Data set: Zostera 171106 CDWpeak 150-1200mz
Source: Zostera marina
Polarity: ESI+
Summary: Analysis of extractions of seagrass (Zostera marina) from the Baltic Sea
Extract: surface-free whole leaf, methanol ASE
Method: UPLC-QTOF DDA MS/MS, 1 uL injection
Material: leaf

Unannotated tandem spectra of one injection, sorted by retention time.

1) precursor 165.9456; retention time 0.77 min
(149.9901, 7);(150.0576, 6);(150.9384, 5);(151.0345, 53);(151.8503, 3);(151.9474, 7);(151.9773, 3);(152.0366, 3);(155.9751, 100)

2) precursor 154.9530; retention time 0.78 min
(152.1228, 70);(154.9507, 100)

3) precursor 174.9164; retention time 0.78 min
(154.9569, 2);(155.9738, 7);(156.0151, 1);(156.9199, 5);(156.9641, 6);(157.0926, 2);(157.9688, 1);(158.0024, 100);(158.9590, 80);(159.0009, 3);(159.0079, 3);(159.0175, 4);(159.0747, 1);(159.1010, 3);(159.1171, 1);(159.8399, 1);(159.9621, 5);(160.0051, 1);(160.9327, 1)

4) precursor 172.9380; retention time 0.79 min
(149.9860, 1);(153.9483, 2);(153.9663, 1);(154.0363, 1);(154.9655, 8);(154.9833, 1);(154.9971, 1);(155.9709, 8);(155.9869, 1);(156.0147, 2);(156.9590, 3);(156.9709, 4);(157.9775, 1);(158.0021, 100);(158.0739, 1);(158.0939, 4);(158.9530, 13);(158.9619, 44);(159.0045, 3);(159.0151, 3)

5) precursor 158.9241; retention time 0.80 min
(155.0514, 100)

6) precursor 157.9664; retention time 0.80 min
(150.0110, 100);(155.9679, 35)

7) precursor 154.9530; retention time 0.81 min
(151.0894, 100)

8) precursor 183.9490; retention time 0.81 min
(153.9497, 17);(157.1613, 30);(159.9736, 16);(164.9864, 60);(165.0371, 30);(165.0591, 18);(165.9936, 42);(167.0073, 41);(167.0145, 100);(168.0463, 33);(168.0565, 59);(169.9891, 34);(176.8598, 22);(179.9925, 36)

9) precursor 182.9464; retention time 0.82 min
(152.9754, 80);(161.9738, 29);(163.9958, 69);(164.0663, 27);(166.9577, 100);(166.9964, 59);(167.0123, 87);(167.9309, 35);(168.0439, 52);(168.0499, 55);(168.9772, 48);(178.0616, 37)

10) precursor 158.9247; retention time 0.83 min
(155.9753, 100);(156.0833, 86)

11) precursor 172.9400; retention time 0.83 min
(153.9505, 1);(153.9658, 1);(153.9772, 1);(154.0934, 1);(154.9581, 1);(154.9678, 3);(154.9759, 2);(155.9555, 2);(155.9696, 12);(155.9780, 4);(156.0172, 1);(156.9162, 2);(156.9233, 2);(156.9547, 1);(156.9763, 2);(157.0328, 1);(158.0022, 100);(158.0904, 2);(158.9594, 56)

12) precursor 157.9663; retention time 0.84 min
(153.9556, 100)

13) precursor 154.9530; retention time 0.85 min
(153.9510, 3);(153.9645, 4);(153.9840, 2);(153.9990, 18);(154.0375, 3);(154.0565, 5);(154.0627, 11);(154.0686, 5);(154.9630, 12);(154.9896, 100);(155.0519, 2);(155.0896, 7);(155.1049, 3);(155.1176, 2);(155.1575, 2)

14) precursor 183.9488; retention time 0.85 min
(154.9343, 32);(162.9874, 68);(163.0187, 37);(165.9217, 81);(166.0991, 32);(166.9447, 28);(166.9563, 97);(167.0097, 55);(168.0131, 28);(168.0475, 27);(168.9826, 100);(169.0502, 46);(170.0376, 77);(178.0612, 66);(182.0051, 28)

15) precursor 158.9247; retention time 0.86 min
(157.9659, 2);(157.9973, 45);(158.0053, 62);(158.0491, 3);(158.0961, 100);(158.1518, 8);(158.9610, 43);(159.0075, 6);(159.0588, 2);(159.0735, 4);(159.0866, 4);(159.0982, 10);(159.1076, 10);(159.1153, 5);(159.1266, 2);(159.1541, 2)

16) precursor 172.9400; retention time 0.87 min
(153.9297, 1);(154.9684, 8);(154.9837, 2);(154.9955, 2);(155.9689, 7);(155.9768, 2);(156.9168, 4);(156.9257, 10);(156.9537, 1);(156.9752, 3);(157.9788, 1);(158.0018, 100);(158.9599, 49);(159.0139, 1)

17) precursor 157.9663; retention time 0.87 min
(156.9615, 1);(156.9684, 2);(156.9794, 2);(156.9869, 2);(157.0483, 28);(157.1059, 4);(157.1447, 2);(158.0015, 100);(158.0096, 25);(158.0415, 1);(158.0502, 1);(158.0968, 73);(158.1391, 1);(158.1476, 1);(158.1551, 3)

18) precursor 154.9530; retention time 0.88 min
(153.9565, 8);(153.9943, 20);(153.9998, 10);(154.9632, 11);(154.9893, 100);(155.0044, 13);(155.0565, 4);(155.0641, 5);(155.0718, 4);(155.0851, 9);(155.0939, 6);(155.1484, 6)

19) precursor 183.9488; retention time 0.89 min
(151.0331, 18);(151.1097, 25);(165.0409, 42);(165.9944, 15);(166.9199, 14);(166.9610, 100);(167.0216, 25);(167.9707, 15);(168.0504, 47);(168.9886, 15);(169.9759, 17);(178.9888, 14)

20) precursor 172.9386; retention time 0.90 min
(153.9553, 4);(154.9629, 7);(154.9712, 9);(154.9933, 2);(155.9730, 8);(155.9838, 2);(156.0100, 1);(156.9276, 4);(156.9709, 6);(156.9893, 2);(157.0666, 1);(157.9505, 1);(157.9755, 2);(158.0017, 100);(158.0394, 2);(158.9605, 52);(159.0057, 4);(159.0165, 1)

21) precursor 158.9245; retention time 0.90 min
(157.0828, 59);(157.0926, 100)

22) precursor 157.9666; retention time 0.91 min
(157.0387, 2);(157.0472, 11);(157.0667, 2);(157.0845, 2);(157.1016, 1);(158.0012, 100);(158.0382, 4);(158.0954, 86);(158.1170, 2);(158.1425, 1);(158.1564, 4)

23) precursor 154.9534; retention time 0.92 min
(153.9424, 4);(153.9937, 9);(154.0054, 5);(154.0773, 9);(154.0947, 4);(154.1313, 6);(154.9628, 4);(154.9694, 16);(154.9891, 100);(155.0686, 5);(155.0812, 4);(155.0882, 14);(155.1015, 4);(155.1102, 17)

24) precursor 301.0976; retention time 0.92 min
(158.1054, 12);(172.8571, 36);(172.8672, 11);(174.8697, 14);(185.0868, 15);(205.1864, 13);(217.8593, 100);(217.8714, 25);(218.8707, 81);(220.8610, 16);(220.8830, 11);(235.8768, 12);(240.8621, 17);(258.8716, 16);(258.8911, 94);(259.8658, 23);(260.8630, 17);(262.8599, 85);(263.8596, 33);(263.8702, 25);(282.0447, 15);(285.1617, 12)

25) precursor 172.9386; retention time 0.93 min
(154.0506, 1);(154.9678, 16);(155.9475, 1);(155.9731, 2);(156.9642, 6);(156.9826, 4);(158.0022, 100);(158.9604, 50);(158.9985, 1);(159.0083, 1);(159.0539, 3)

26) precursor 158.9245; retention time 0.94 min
(157.9718, 2);(158.0023, 100);(158.0465, 2);(158.0932, 90);(158.1185, 2);(158.9618, 68);(159.0079, 5);(159.0795, 2);(159.0904, 2);(159.0981, 9);(159.1173, 9)

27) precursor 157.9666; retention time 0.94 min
(157.0455, 9);(157.0928, 5);(157.1044, 2);(158.0022, 72);(158.0494, 2);(158.0957, 100)

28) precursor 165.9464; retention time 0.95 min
(150.0514, 50);(150.9572, 13);(150.9880, 10);(150.9969, 28);(151.0315, 78);(151.0401, 52);(151.9505, 9);(152.0331, 30);(153.9739, 15);(155.9699, 100);(155.9792, 59);(156.8690, 21)

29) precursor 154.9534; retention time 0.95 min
(153.9541, 9);(153.9780, 3);(153.9891, 2);(153.9970, 10);(154.0764, 3);(154.9003, 3);(154.9645, 17);(154.9884, 100);(155.0339, 7);(155.0825, 6);(155.0919, 8)

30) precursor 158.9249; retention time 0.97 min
(158.0022, 100);(158.0338, 2);(158.0431, 2);(158.0959, 95);(158.1511, 2);(158.9606, 60);(159.0392, 2);(159.0630, 2);(159.0782, 4);(159.0880, 4);(159.0993, 25);(159.1197, 2);(159.1474, 4)

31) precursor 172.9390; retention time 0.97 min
(154.9669, 13);(154.9910, 2);(155.9619, 4);(155.9875, 1);(156.9231, 3);(156.9324, 2);(156.9640, 8);(158.0023, 100);(158.9604, 43);(158.9681, 11);(158.9882, 1);(159.0045, 5);(159.1146, 1);(161.8812, 1)

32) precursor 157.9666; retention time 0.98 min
(156.9777, 2);(157.0405, 12);(157.0493, 28);(157.0760, 2);(157.1043, 6);(158.0027, 100);(158.0098, 35);(158.0970, 93);(158.1221, 3)

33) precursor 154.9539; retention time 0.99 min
(153.9576, 13);(153.9698, 5);(154.0026, 21);(154.0399, 5);(154.8121, 5);(154.9647, 17);(154.9887, 100);(155.0005, 25);(155.0633, 5);(155.0871, 9);(155.1314, 5)

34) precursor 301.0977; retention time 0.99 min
(155.9952, 11);(172.8642, 15);(173.8730, 18);(174.8806, 9);(214.9330, 15);(215.8653, 22);(217.8613, 100);(218.8684, 17);(229.0645, 8);(252.8434, 10);(257.0239, 11);(258.8801, 15);(262.8660, 12);(262.9133, 8);(263.8659, 12);(263.8728, 23);(268.9026, 10);(282.0511, 16);(283.0472, 12);(283.1039, 8);(285.1261, 12);(286.1767, 12)

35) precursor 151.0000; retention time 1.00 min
(150.0278, 8);(150.0486, 7);(150.0578, 23);(150.0638, 14);(150.0770, 8);(150.0928, 23);(150.1057, 14);(150.1164, 34);(151.0243, 21);(151.0350, 100);(151.0733, 12);(151.0969, 8);(151.1095, 7)

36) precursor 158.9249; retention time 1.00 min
(157.0862, 100)

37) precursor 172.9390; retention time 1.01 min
(153.9820, 1);(153.9911, 1);(154.9608, 5);(154.9699, 16);(154.9844, 4);(154.9937, 2);(155.9736, 12);(156.0156, 2);(156.9649, 6);(156.9761, 1);(157.0136, 1);(158.0026, 100);(158.0928, 2);(158.9598, 50);(159.0082, 5);(159.0176, 2);(159.0774, 1)

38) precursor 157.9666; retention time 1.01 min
(156.9618, 1);(157.0483, 22);(157.0726, 2);(157.0889, 3);(157.1025, 1);(158.0026, 100);(158.0508, 1);(158.0971, 84);(158.1581, 4)

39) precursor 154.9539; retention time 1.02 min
(153.9759, 6);(153.9937, 4);(154.0013, 10);(154.0070, 7);(154.0766, 5);(154.9656, 15);(154.9858, 28);(154.9927, 100);(155.0348, 6);(155.0522, 4);(155.0845, 5);(155.0934, 12);(155.1584, 4)

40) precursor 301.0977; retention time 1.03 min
(172.8639, 13);(173.8690, 27);(174.8724, 8);(192.9935, 7);(215.8638, 11);(217.0636, 13);(217.8600, 100);(218.8749, 14);(218.9394, 7);(244.8771, 7);(245.8922, 12);(258.8820, 9);(258.8935, 34);(260.8827, 9);(261.8667, 14);(262.8671, 16);(262.8868, 7);(262.9891, 10);(263.8657, 46);(267.9039, 13);(270.9914, 8);(283.0541, 9)

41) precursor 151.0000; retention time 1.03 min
(150.0211, 4);(150.0328, 4);(150.0525, 18);(150.0670, 4);(150.0845, 8);(150.1105, 26);(151.0345, 100);(151.0885, 9);(151.1112, 4)

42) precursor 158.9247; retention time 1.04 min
(155.9083, 100)

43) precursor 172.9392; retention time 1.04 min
(152.8912, 1);(154.9658, 17);(155.9639, 5);(155.9722, 5);(156.9213, 3);(156.9609, 2);(156.9663, 5);(158.0022, 100);(158.9599, 55);(158.9946, 2);(159.0029, 2);(169.8172, 1)

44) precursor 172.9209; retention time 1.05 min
(153.9598, 1);(154.9598, 4);(154.9695, 4);(154.9772, 1);(154.9938, 4);(155.0443, 2);(155.9753, 7);(156.9154, 2);(156.9668, 3);(156.9808, 2);(158.0028, 100);(158.9602, 71);(159.0038, 2);(159.0784, 1)

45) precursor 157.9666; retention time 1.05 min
(155.0794, 80);(157.9675, 100)

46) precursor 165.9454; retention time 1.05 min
(149.9758, 8);(149.9899, 9);(151.0296, 86);(151.0404, 78);(151.8983, 5);(151.9505, 5);(152.0307, 7);(153.9828, 14);(155.9746, 100)

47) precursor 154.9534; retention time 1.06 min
(153.9590, 6);(153.9759, 6);(153.9976, 63);(154.0571, 6);(154.0673, 11);(154.1579, 7);(154.9600, 9);(154.9677, 22);(154.9898, 100);(155.0307, 8);(155.0638, 24);(155.0811, 6);(155.0907, 36)

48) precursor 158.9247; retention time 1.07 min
(158.0025, 100);(158.0422, 2);(158.0962, 89);(158.1274, 3);(158.1391, 2);(158.9563, 17);(158.9639, 27);(159.0748, 2);(159.1033, 5);(159.1130, 7);(159.1223, 2);(159.1365, 2)

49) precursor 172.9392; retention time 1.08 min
(153.9454, 2);(153.9815, 1);(154.9624, 4);(154.9703, 8);(154.9886, 2);(155.9632, 1);(155.9714, 2);(155.9786, 2);(156.9230, 7);(156.9314, 5);(156.9637, 8);(156.9763, 1);(157.9733, 1);(158.0027, 100);(158.9603, 61);(159.0096, 3);(159.0846, 2);(159.9665, 1)

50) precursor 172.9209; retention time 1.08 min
(154.0292, 2);(154.9005, 2);(154.9650, 7);(154.9831, 3);(154.9927, 4);(155.9645, 3);(155.9788, 7);(156.0152, 2);(156.9252, 2);(156.9672, 4);(156.9767, 7);(157.9243, 2);(158.0022, 100);(158.9612, 49);(159.0084, 7);(159.0213, 1)

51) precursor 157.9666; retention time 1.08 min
(156.9782, 1);(157.0440, 15);(157.0834, 2);(157.0965, 1);(157.1050, 1);(158.0017, 100);(158.0490, 2);(158.0962, 68);(158.1536, 2)

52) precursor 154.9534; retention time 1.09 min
(153.9548, 7);(153.9980, 43);(154.0385, 3);(154.9663, 12);(154.9900, 100);(155.0689, 8);(155.0801, 8);(155.0900, 16);(155.1631, 7)

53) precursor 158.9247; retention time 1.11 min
(151.9597, 28);(154.9330, 35);(155.1134, 100)

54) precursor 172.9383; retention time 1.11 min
(153.9404, 1);(153.9552, 1);(153.9699, 1);(154.9642, 3);(154.9840, 4);(154.9937, 4);(155.0679, 1);(155.9633, 1);(155.9752, 5);(155.9933, 1);(156.9143, 3);(156.9220, 4);(156.9623, 2);(156.9717, 3);(157.9632, 1);(157.9820, 2);(158.0023, 100);(158.9608, 59);(159.0101, 4);(159.1015, 2)

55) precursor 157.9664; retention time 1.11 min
(156.9657, 2);(157.0432, 8);(157.0532, 9);(157.0880, 1);(157.0988, 2);(157.1069, 4);(158.0023, 100);(158.0961, 86);(158.1439, 1);(158.1510, 2);(158.1583, 1);(158.1687, 5)

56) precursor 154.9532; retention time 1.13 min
(153.9641, 4);(153.9893, 14);(154.0002, 20);(154.0488, 10);(154.0673, 4);(154.9740, 14);(154.9891, 100);(155.0356, 5);(155.0438, 6);(155.0539, 4);(155.0881, 5);(155.1015, 4);(155.1527, 8)

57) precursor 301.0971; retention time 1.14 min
(156.0465, 20);(171.8744, 30);(172.8598, 19);(173.8695, 24);(179.0984, 18);(190.9621, 22);(215.8653, 83);(216.8451, 22);(216.8617, 39);(217.8581, 100);(217.8685, 54);(218.8632, 38);(244.8704, 23);(255.0583, 28);(258.8878, 97);(258.9003, 34);(261.8661, 33);(262.8507, 28);(262.8575, 71);(263.8649, 96);(272.0146, 18);(282.0490, 43)

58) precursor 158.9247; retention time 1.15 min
(158.0026, 100);(158.0628, 1);(158.0948, 48);(158.1425, 1);(158.1485, 1);(158.1588, 1);(158.9552, 15);(158.9628, 37);(158.9985, 1);(159.0068, 5);(159.0630, 3);(159.0775, 2);(159.0958, 4);(159.1101, 16)

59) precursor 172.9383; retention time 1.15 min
(152.0701, 1);(154.9657, 10);(154.9871, 2);(155.9739, 4);(156.0685, 1);(156.9146, 1);(156.9602, 3);(156.9677, 5);(158.0015, 100);(158.9607, 51);(159.0024, 4);(159.1164, 3);(167.9593, 1)

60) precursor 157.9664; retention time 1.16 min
(155.8864, 100)

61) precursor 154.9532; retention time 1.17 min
(153.9547, 7);(153.9983, 85);(154.0945, 13);(154.1313, 7);(154.9657, 6);(154.9903, 100);(155.0710, 6);(155.0857, 27)

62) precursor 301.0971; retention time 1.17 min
(172.8609, 12);(173.8644, 14);(173.8729, 20);(174.8722, 12);(175.8835, 15);(215.8694, 14);(217.8616, 100);(217.9532, 12);(242.8765, 12);(258.8837, 23);(259.8565, 14);(261.8688, 12);(262.8412, 14);(262.8546, 44);(262.8685, 20);(263.8663, 64);(266.9237, 14);(266.9951, 11);(267.8842, 16);(268.9798, 14);(282.0576, 12);(284.0460, 21)

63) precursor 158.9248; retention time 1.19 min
(158.0032, 100);(158.0947, 85);(158.1518, 2);(158.9618, 89);(158.9994, 4);(159.0104, 8);(159.0799, 4);(159.0893, 2);(159.1048, 14);(159.1255, 12)
